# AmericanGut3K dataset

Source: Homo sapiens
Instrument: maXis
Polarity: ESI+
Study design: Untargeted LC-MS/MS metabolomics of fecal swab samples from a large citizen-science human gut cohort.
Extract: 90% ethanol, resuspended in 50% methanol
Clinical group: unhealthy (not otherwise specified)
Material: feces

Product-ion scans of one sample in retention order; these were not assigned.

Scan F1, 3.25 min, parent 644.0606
m/z (Th)	I
89.061	57
102.068	20
124.082	41
133.086	100
166.090	20
177.110	60
199.127	44
208.135	20
215.126	26
221.139	23
309.187	24
470.260	24
635.071	32
642.387	49

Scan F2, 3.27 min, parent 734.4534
m/z (Th)	I
89.059	10
125.100	4
215.129	54
259.156	11
260.158	7
301.169	5
303.184	11
347.208	9
383.200	4
391.239	5
407.236	4
615.311	4
717.417	8
734.454	100

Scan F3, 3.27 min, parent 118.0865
m/z (Th)	I
84.934	6
118.085	100

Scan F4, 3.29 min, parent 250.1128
m/z (Th)	I
102.057	10
103.078	8
109.978	10
123.084	12
124.073	11
125.101	7
158.109	10
169.105	19
182.049	78
194.046	9
198.088	11
203.107	9
233.169	6
250.110	100

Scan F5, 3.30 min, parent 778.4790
m/z (Th)	I
177.109	7
215.126	50
259.155	15
303.177	10
345.142	6
374.151	6
411.234	6
681.155	6
710.238	6
760.408	7
761.459	6
764.393	7
775.428	6
778.478	100

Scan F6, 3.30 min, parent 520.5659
m/z (Th)	I
89.061	77
102.071	15
124.083	33
133.087	100
134.088	19
146.091	17
155.099	36
166.080	15
177.110	30
178.114	25
188.103	31
199.121	24
221.137	16
353.231	17

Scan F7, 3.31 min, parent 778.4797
m/z (Th)	I
89.061	9
130.078	11
133.083	18
135.113	10
215.128	64
246.039	9
303.176	25
596.350	16
613.328	12
676.898	10
726.660	12
743.433	10
775.381	18
778.483	100

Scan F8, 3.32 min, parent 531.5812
m/z (Th)	I
80.055	26
89.060	100
124.082	12
133.085	39
139.050	15
144.077	18
155.102	18
177.112	66
188.106	15
215.875	12
221.137	22
229.144	17
235.791	15
309.195	16

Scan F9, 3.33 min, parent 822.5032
m/z (Th)	I
167.085	10
215.129	100
259.142	15
421.316	11
453.215	11
470.742	10
528.283	10
606.199	10
660.552	10
723.357	12
757.766	9
801.463	9
803.462	11
822.513	100

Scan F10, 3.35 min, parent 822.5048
m/z (Th)	I
83.046	13
89.061	16
177.111	24
215.127	100
232.134	13
259.152	32
304.190	16
344.185	13
367.157	13
396.223	13
427.265	13
457.229	16
532.781	14
822.498	65

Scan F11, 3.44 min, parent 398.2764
m/z (Th)	I
117.068	8
133.085	5
137.031	7
143.076	5
143.107	100
144.113	6
176.112	6
207.131	5
235.145	10
261.935	6
347.208	8
381.245	16
396.326	14
398.281	6

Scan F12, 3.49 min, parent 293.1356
m/z (Th)	I
95.071	8
107.083	9
148.110	13
152.060	8
155.106	9
158.965	10
213.098	8
233.120	9
244.935	9
249.161	9
250.133	8
271.140	11
271.881	8
293.138	100

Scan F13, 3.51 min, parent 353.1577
m/z (Th)	I
117.068	49
118.066	44
152.115	56
197.090	54
218.987	63
240.134	51
248.921	53
293.092	100
294.141	51
295.132	47
317.996	51
318.138	56
331.124	46
339.757	46

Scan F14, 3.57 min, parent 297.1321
m/z (Th)	I
95.089	8
135.123	5
164.048	6
176.108	5
195.067	5
205.093	4
235.133	7
238.113	11
240.139	5
251.066	5
256.158	7
279.214	4
295.152	8
297.131	100

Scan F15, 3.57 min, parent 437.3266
m/z (Th)	I
115.078	39
141.079	38
175.110	49
218.036	44
255.172	45
317.138	45
365.280	77
377.159	58
383.294	62
384.299	50
401.302	80
402.308	53
419.311	100
437.321	41

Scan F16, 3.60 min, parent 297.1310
m/z (Th)	I
111.124	11
117.070	7
124.867	10
134.110	7
143.082	7
151.046	9
155.108	11
197.077	7
206.071	8
237.109	15
238.108	10
246.087	9
247.139	7
297.131	100

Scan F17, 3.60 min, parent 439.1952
m/z (Th)	I
84.084	10
171.117	14
175.112	11
221.150	12
259.138	10
319.152	14
365.282	13
377.170	11
379.175	16
380.187	11
406.236	12
437.178	28
437.240	15
439.193	100

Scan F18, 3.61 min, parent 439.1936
m/z (Th)	I
85.069	11
133.090	17
180.104	14
183.100	13
199.127	12
221.159	10
320.160	12
362.878	12
379.171	33
403.277	13
418.258	10
437.187	34
437.256	13
439.196	100

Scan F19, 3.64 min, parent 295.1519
m/z (Th)	I
95.084	4
107.084	2
121.041	2
152.083	2
153.124	5
154.129	3
205.021	2
213.147	2
235.133	17
236.130	2
236.170	2
259.023	3
291.159	3
295.153	100

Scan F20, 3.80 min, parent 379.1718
m/z (Th)	I
175.074	5
181.126	6
181.160	5
233.053	4
259.132	5
301.172	7
319.148	12
320.158	5
321.171	8
344.266	7
361.282	24
362.288	10
363.231	5
379.176	100

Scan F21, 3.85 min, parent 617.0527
m/z (Th)	I
80.054	31
89.059	36
124.081	33
133.088	43
177.112	51
183.139	55
243.940	37
245.935	63
265.161	39
269.932	35
287.944	55
331.957	55
477.988	53
540.005	100

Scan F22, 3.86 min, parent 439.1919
m/z (Th)	I
80.051	8
89.052	9
95.048	8
119.081	7
135.080	8
137.131	7
319.152	14
337.125	7
379.171	16
395.928	7
407.276	7
417.823	7
421.269	9
439.192	100

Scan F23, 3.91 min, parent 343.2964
m/z (Th)	I
131.006	3
183.175	5
207.139	4
240.192	4
240.231	100
241.237	17
242.983	3
250.033	3
253.943	3
261.180	4
305.225	3
331.165	4
341.194	4
343.294	24

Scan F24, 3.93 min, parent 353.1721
m/z (Th)	I
119.083	9
127.111	10
205.126	10
213.077	9
219.098	9
221.161	9
229.080	12
232.198	10
254.193	11
267.081	9
296.226	9
303.201	12
345.227	11
353.170	100

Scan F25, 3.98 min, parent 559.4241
m/z (Th)	I
89.058	71
117.092	77
175.133	54
233.173	89
234.173	24
235.177	24
293.219	37
521.165	26
534.775	27
541.390	100
542.411	59
543.428	26
545.359	27
557.304	31

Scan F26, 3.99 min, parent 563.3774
m/z (Th)	I
133.088	3
145.101	2
190.044	2
302.087	2
317.113	2
325.205	2
517.065	2
529.360	2
543.426	2
544.403	2
560.421	2
561.276	2
561.329	2
563.377	100

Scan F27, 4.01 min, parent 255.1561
m/z (Th)	I
83.041	3
95.084	3
117.059	5
133.087	8
147.062	3
150.128	3
170.916	3
192.950	3
215.152	3
215.878	4
223.107	4
241.085	3
253.196	6
255.157	100

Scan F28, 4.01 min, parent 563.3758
m/z (Th)	I
89.058	4
129.075	2
151.149	2
155.854	2
263.166	2
290.139	2
488.659	2
497.051	2
506.215	2
522.227	2
559.885	2
560.319	2
561.335	2
563.374	100

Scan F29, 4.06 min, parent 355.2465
m/z (Th)	I
79.058	7
117.091	6
129.050	6
161.091	5
169.158	5
227.086	6
229.013	5
243.129	6
261.196	6
293.122	6
314.011	6
339.081	8
353.164	6
355.249	100

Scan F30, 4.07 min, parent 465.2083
m/z (Th)	I
82.022	15
87.036	12
89.058	13
143.089	12
147.119	28
195.148	11
273.221	12
277.012	11
301.941	12
405.192	17
407.208	15
408.221	17
463.288	12
465.209	100

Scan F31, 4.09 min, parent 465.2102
m/z (Th)	I
80.053	7
95.049	9
101.058	9
145.100	8
147.115	6
161.135	12
215.184	6
221.155	8
231.141	7
272.216	7
405.190	7
406.194	7
407.214	6
465.209	100

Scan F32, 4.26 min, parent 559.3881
m/z (Th)	I
89.060	5
133.085	5
171.138	100
172.141	10
177.112	3
541.360	21
542.361	6
559.389	14

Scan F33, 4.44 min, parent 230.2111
m/z (Th)	I
115.059	8
134.970	8
161.062	5
170.106	6
173.128	8
184.180	8
184.212	7
185.210	7
202.214	24
203.223	12
212.206	20
218.954	10
230.214	100

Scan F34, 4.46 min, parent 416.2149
m/z (Th)	I
107.084	6
111.044	3
119.085	100
120.089	16
129.049	3
135.082	19
147.065	4
161.129	4
259.003	3
277.006	3
391.146	12
409.155	9
414.165	4
416.216	3

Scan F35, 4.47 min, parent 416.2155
m/z (Th)	I
119.086	100
120.089	17
129.055	2
133.066	2
135.080	13
147.063	4
161.133	4
409.157	5
416.213	4

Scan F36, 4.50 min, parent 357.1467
m/z (Th)	I
92.052	9
106.074	9
118.073	10
147.031	9
161.129	8
204.878	8
238.188	8
299.144	10
303.124	9
314.190	10
355.175	9
355.205	8
355.245	11
357.149	100

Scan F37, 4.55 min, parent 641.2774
m/z (Th)	I
151.075	8
190.123	8
199.148	30
200.150	10
229.047	9
313.279	8
324.265	13
401.073	9
459.228	10
561.340	11
581.267	28
638.450	10
639.295	14
641.277	100

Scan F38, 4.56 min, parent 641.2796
m/z (Th)	I
134.108	7
157.102	14
199.149	20
200.149	12
259.167	20
313.272	7
323.254	7
367.301	7
521.241	7
581.259	37
582.257	9
638.271	7
639.295	23
641.278	100

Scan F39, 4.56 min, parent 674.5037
m/z (Th)	I
89.060	18
101.100	10
118.099	11
133.085	13
175.133	13
234.188	12
291.215	21
319.192	11
329.232	10
343.123	13
349.252	13
360.147	11
657.471	20
674.503	100

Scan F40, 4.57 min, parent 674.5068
m/z (Th)	I
117.089	26
129.074	6
175.135	18
323.261	6
330.229	10
337.221	7
343.129	9
357.146	18
358.147	13
433.198	7
633.401	8
657.481	12
658.476	9
674.507	100

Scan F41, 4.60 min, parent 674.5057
m/z (Th)	I
117.092	17
135.102	5
175.137	14
233.180	7
291.216	9
330.210	12
349.258	6
357.145	7
407.307	5
655.353	6
657.487	17
658.492	10
672.418	7
674.509	100

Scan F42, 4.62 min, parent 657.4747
m/z (Th)	I
117.090	100
135.107	17
175.134	59
176.131	12
185.151	21
233.176	37
269.208	11
291.208	11
457.348	20
595.319	15
643.386	11
654.279	21
655.308	25
657.471	17

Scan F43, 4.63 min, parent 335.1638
m/z (Th)	I
85.069	6
128.083	5
133.084	10
133.102	7
137.131	4
197.157	14
201.087	5
255.013	6
259.165	5
277.157	12
280.244	8
324.334	9
333.219	7
335.161	100

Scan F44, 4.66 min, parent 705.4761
m/z (Th)	I
135.118	5
195.136	6
215.182	5
247.171	6
337.254	10
339.264	5
355.264	32
356.265	8
357.279	100
358.282	28
373.275	26
374.284	4
375.290	9
703.433	4

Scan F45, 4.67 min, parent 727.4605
m/z (Th)	I
133.083	7
323.265	11
357.276	13
413.266	80
414.262	15
415.284	100
416.287	35
433.295	16
434.300	8
596.993	8
665.321	9
693.488	9
721.298	11
725.338	9

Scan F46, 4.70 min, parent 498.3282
m/z (Th)	I
107.084	7
119.087	5
171.139	100
172.143	17
175.147	21
176.151	6
317.165	6
375.213	5
437.216	23
438.220	6
453.305	7
495.257	26
496.265	10
498.324	59

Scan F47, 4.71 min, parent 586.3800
m/z (Th)	I
111.118	8
133.083	7
162.106	5
171.139	100
177.108	7
277.098	5
357.264	5
423.237	5
431.745	5
469.169	7
470.172	7
583.276	13
584.281	10
586.383	56

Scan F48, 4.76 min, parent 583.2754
m/z (Th)	I
87.046	13
117.071	9
145.104	12
171.134	8
201.164	11
403.212	8
461.278	10
463.227	23
464.231	8
523.242	15
523.282	12
580.274	9
581.298	53
583.269	100

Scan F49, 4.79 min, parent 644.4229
m/z (Th)	I
87.042	25
109.062	11
119.087	22
171.139	54
225.159	13
285.174	11
317.072	24
335.169	44
401.165	13
571.301	11
627.390	18
641.401	13
642.723	11
644.419	100

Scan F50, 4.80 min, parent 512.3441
m/z (Th)	I
87.046	39
93.071	17
109.100	20
133.097	21
171.112	14
171.138	100
330.142	14
331.273	18
405.155	14
431.293	19
447.150	16
478.337	15
509.234	28
512.341	48

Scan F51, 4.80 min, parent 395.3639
m/z (Th)	I
98.987	12
125.097	11
131.087	11
154.110	11
171.145	9
178.143	14
180.177	10
198.185	14
198.205	20
357.156	15
377.350	49
388.150	14
393.204	13
395.363	100

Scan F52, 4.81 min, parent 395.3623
m/z (Th)	I
89.060	6
103.042	5
128.096	5
163.149	8
173.130	5
197.201	20
291.031	7
298.101	5
323.068	7
335.219	5
337.215	5
350.343	5
377.353	16
395.362	100

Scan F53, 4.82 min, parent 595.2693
m/z (Th)	I
131.089	8
133.088	11
133.097	11
165.092	10
186.137	8
277.055	9
292.248	8
397.995	8
415.211	13
475.222	11
529.290	8
535.258	17
592.340	9
595.273	100

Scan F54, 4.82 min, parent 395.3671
m/z (Th)	I
79.055	5
82.027	4
133.067	4
135.106	4
197.201	12
198.184	6
227.201	5
360.430	5
365.120	4
377.213	5
377.354	12
378.352	5
393.233	4
395.363	100

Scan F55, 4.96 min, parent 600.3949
m/z (Th)	I
87.046	8
103.037	9
104.042	6
199.169	100
200.172	17
323.165	5
563.416	5
566.375	5
583.378	12
583.422	5
597.324	9
598.325	5
598.359	7
600.394	59

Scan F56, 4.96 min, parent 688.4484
m/z (Th)	I
103.040	7
133.085	8
199.128	6
199.168	100
236.124	6
237.162	6
307.268	6
325.274	7
344.222	7
349.180	6
671.420	7
672.429	6
685.421	7
688.453	64

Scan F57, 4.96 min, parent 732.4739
m/z (Th)	I
89.058	12
131.088	9
133.079	7
199.132	8
199.169	100
200.175	23
387.134	10
437.190	12
592.304	6
657.368	8
669.337	6
729.430	9
730.431	7
732.473	46

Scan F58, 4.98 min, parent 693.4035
m/z (Th)	I
83.086	8
89.061	20
131.090	10
133.085	8
264.726	8
318.183	8
349.182	28
350.188	18
363.194	8
367.195	12
371.165	40
659.721	8
691.451	14
693.398	100

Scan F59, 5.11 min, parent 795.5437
m/z (Th)	I
89.059	12
133.089	9
213.061	6
221.140	11
234.178	7
309.044	5
330.705	6
623.839	6
731.323	6
776.453	6
792.587	7
793.489	13
793.967	6
795.546	100

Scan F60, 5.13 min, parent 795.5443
m/z (Th)	I
89.058	5
117.093	4
133.087	4
215.127	4
499.301	4
555.320	4
766.500	4
774.578	4
791.595	4
792.575	17
793.350	5
793.499	4
793.568	4
795.544	100

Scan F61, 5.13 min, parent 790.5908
m/z (Th)	I
89.059	91
117.093	40
133.086	34
221.135	17
233.176	17
349.193	20
371.166	23
693.466	39
694.469	23
720.458	19
741.376	23
787.439	17
788.559	18
790.583	100

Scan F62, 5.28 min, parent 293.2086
m/z (Th)	I
85.101	8
89.058	8
137.132	10
137.964	10
143.002	7
149.133	5
165.071	13
179.109	7
215.087	8
217.102	9
259.170	6
278.035	7
291.191	6
293.210	100

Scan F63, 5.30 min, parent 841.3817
m/z (Th)	I
131.083	7
209.132	6
279.210	18
481.258	6
541.280	6
601.303	6
721.344	12
722.340	6
760.388	9
781.370	18
782.368	11
839.406	22
839.510	8
841.385	100

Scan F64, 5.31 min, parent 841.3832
m/z (Th)	I
133.085	4
279.213	12
283.175	4
339.234	5
340.233	5
421.240	4
481.261	5
661.313	6
721.338	8
781.362	16
782.366	5
838.445	4
839.408	21
841.383	100

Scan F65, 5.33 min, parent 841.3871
m/z (Th)	I
147.119	5
223.150	4
279.210	7
280.220	6
340.247	3
481.258	5
721.344	5
760.384	6
761.386	4
781.370	12
838.435	4
838.520	6
839.401	18
841.383	100

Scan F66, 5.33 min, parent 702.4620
m/z (Th)	I
87.044	26
89.057	30
101.061	20
133.084	25
133.104	21
199.170	100
227.197	27
327.241	20
363.199	43
364.195	21
381.208	32
627.328	46
699.351	49
702.466	92

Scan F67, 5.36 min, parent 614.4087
m/z (Th)	I
124.080	8
133.088	30
155.098	8
199.169	100
200.170	21
227.198	10
255.215	11
313.251	9
315.233	10
551.288	23
552.294	12
611.302	79
612.309	40
614.415	66

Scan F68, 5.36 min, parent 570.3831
m/z (Th)	I
85.102	5
87.045	11
103.076	4
133.085	11
155.103	5
165.095	5
199.170	100
200.176	12
221.139	9
227.194	5
291.231	6
566.173	4
567.311	8
570.383	70

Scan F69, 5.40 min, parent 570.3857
m/z (Th)	I
89.061	10
133.084	60
144.079	10
166.092	11
177.112	26
188.100	14
199.169	100
200.172	20
221.133	13
227.204	16
254.153	11
311.205	13
567.336	12
570.386	77

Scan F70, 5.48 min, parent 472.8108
m/z (Th)	I
89.060	9
95.084	3
133.085	9
177.112	5
183.174	6
221.138	3
227.201	100
228.204	10
464.301	3

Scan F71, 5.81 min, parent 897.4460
m/z (Th)	I
133.087	7
143.085	9
597.352	13
657.366	10
717.370	11
777.407	14
778.416	9
816.446	7
837.431	15
893.472	13
894.446	12
894.544	12
895.464	52
897.444	100

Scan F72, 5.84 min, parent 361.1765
m/z (Th)	I
95.083	7
122.106	11
123.117	6
157.009	9
162.097	8
169.094	6
179.182	7
190.154	7
283.252	11
301.220	11
327.272	7
339.198	9
359.206	6
361.179	100

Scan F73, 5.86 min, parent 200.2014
m/z (Th)	I
83.089	8
116.003	7
131.087	9
159.156	7
182.153	12
182.196	6
200.204	100

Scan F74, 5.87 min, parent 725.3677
m/z (Th)	I
133.085	6
185.030	4
283.242	5
284.242	5
425.260	5
485.295	5
603.359	5
605.336	14
663.371	7
665.354	33
666.352	5
723.393	27
723.453	10
725.371	100

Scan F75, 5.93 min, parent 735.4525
m/z (Th)	I
133.086	2
147.113	2
177.109	2
227.201	14
228.202	7
229.208	3
355.270	4
655.377	2
731.500	5
732.430	3
732.512	6
733.437	6
733.481	6
735.448	100

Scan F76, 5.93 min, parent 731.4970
m/z (Th)	I
87.044	7
89.059	3
133.084	6
161.081	3
177.111	3
201.168	3
227.201	100
228.204	11
265.160	2
355.264	2
713.469	3
728.508	2
729.524	2
731.497	30

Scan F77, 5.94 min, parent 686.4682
m/z (Th)	I
133.087	3
161.081	2
227.201	100
228.204	16
253.219	3
683.426	3
686.468	60

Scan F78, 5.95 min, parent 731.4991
m/z (Th)	I
89.060	4
135.124	3
227.200	100
228.202	23
415.283	3
731.503	24

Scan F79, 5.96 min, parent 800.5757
m/z (Th)	I
133.085	13
177.109	9
183.137	12
227.159	10
227.200	11
307.261	30
308.268	9
325.275	47
326.275	8
796.460	10
796.521	13
797.446	10
797.517	18
800.573	100

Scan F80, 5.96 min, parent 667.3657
m/z (Th)	I
89.059	9
133.084	12
177.111	15
227.201	97
307.270	11
325.274	38
427.280	14
485.322	9
487.314	18
547.323	11
548.324	10
607.347	34
665.396	23
667.367	100

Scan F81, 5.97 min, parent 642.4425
m/z (Th)	I
89.061	2
133.087	4
227.201	99
228.204	11
253.215	3
343.260	2
597.426	2
639.338	4
639.389	3
642.442	100

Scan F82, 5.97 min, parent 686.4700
m/z (Th)	I
89.060	3
105.071	2
133.088	6
177.113	2
205.106	3
227.201	100
228.204	12
253.213	4
255.235	2
684.953	3
686.470	72

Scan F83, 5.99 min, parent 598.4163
m/z (Th)	I
89.060	5
133.085	3
166.091	2
227.200	100
228.205	13
253.219	3
255.233	8
553.399	2
588.881	2
595.370	2
598.413	41

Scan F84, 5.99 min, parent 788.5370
m/z (Th)	I
87.044	36
133.085	9
161.130	6
199.153	8
227.201	100
228.202	14
271.219	11
283.260	6
309.258	8
609.365	10
769.481	6
785.479	7
786.010	6
788.537	78

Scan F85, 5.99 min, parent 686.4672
m/z (Th)	I
133.088	4
161.128	3
175.094	2
177.110	7
221.159	3
227.201	100
228.205	16
253.226	5
254.136	3
271.230	2
341.218	3
678.418	2
684.501	4
686.468	55

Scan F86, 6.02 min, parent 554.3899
m/z (Th)	I
89.058	4
133.082	4
161.133	2
227.200	100
228.204	20
255.232	21
493.279	3
544.850	2
551.318	2
552.860	3
554.387	44

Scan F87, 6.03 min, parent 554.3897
m/z (Th)	I
89.061	5
133.086	5
205.107	2
227.201	100
228.204	16
255.232	14
256.236	3
509.371	5
510.375	3
544.352	2
552.866	3
554.392	68

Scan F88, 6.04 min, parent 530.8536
m/z (Th)	I
87.047	3
89.059	14
95.086	3
133.087	6
177.111	6
254.143	4
255.231	100
256.235	24
333.188	5
457.278	6
522.346	3
522.841	4
529.298	38
530.852	11

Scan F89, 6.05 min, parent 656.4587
m/z (Th)	I
87.045	18
88.047	3
89.059	4
102.073	4
131.068	3
133.086	5
134.103	3
219.123	4
227.164	3
227.200	100
228.204	21
271.224	2
654.400	3
656.460	78

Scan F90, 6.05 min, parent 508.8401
m/z (Th)	I
89.059	13
133.086	16
166.093	4
177.112	5
210.114	3
211.206	4
227.201	83
228.205	10
232.130	4
255.232	100
256.236	18
257.232	4
500.829	3
507.267	3

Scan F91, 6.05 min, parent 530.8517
m/z (Th)	I
85.102	7
89.061	15
133.087	10
149.131	5
177.114	7
188.105	7
255.232	100
256.233	17
257.244	6
457.283	7
519.870	6
522.342	8
529.299	62
530.859	5
